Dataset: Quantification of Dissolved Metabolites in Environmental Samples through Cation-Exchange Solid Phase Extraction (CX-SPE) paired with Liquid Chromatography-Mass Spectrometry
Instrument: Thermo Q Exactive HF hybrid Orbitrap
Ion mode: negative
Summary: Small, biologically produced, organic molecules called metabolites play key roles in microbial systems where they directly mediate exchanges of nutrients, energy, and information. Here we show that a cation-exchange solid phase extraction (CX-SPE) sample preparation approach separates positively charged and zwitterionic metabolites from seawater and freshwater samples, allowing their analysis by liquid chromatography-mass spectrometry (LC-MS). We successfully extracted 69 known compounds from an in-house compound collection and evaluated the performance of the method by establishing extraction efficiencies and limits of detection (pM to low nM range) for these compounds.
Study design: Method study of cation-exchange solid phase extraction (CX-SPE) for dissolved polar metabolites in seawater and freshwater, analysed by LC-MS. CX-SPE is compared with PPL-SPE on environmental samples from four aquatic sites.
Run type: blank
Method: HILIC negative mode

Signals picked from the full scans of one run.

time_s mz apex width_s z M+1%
384 151.051 4.0e4 7 - -
385 173.957 1.4e5 68 - -
385 202.073 7.4e4 9 - -
386 293.176 1.1e5 29 - -
386 183.983 7.5e4 14 - -
386 212.016 5.1e4 9 - -
387 157.025 2.5e5 14 - -
387 167.053 1.4e5 17 - -
387 157.011 4.0e4 12 - -
389 140.985 1.9e5 16 - -
389 421.170 5.7e4 51 - -
390 209.982 3.9e4 10 - -
391 189.991 7.2e4 20 - -
391 94.962 4.6e4 43 - -
392 61.002 2.1e5 6 - -
392 61.027 7.0e4 13 - -
392 227.159 4.8e4 13 - -
392 288.909 4.8e4 28 - -
392 257.240 3.9e4 16 - -
393 210.932 1.2e5 28 - -
393 286.912 9.2e4 62 - -
393 166.957 6.6e4 29 - -
394 136.991 1.2e5 62 - -
394 156.066 7.6e4 110 - -
394 193.050 6.3e4 17 - -
394 147.019 4.5e4 65 - -
394 100.003 4.4e4 7 - -
394 88.987 3.9e4 8 - -
396 79.956 2.5e5 18 - -
396 238.108 2.2e5 174 - -
396 140.985 1.3e5 11 - -
396 139.998 1.1e5 12 - -
396 187.097 4.5e4 23 - -
396 170.101 4.3e4 25 - -
397 167.053 1.2e5 8 - -
397 167.836 7.2e4 23 - -
397 171.831 5.0e4 8 - -
397 139.975 4.6e4 22 - -
397 215.010 4.2e4 32 - -
397 91.039 4.6e4 24 - -
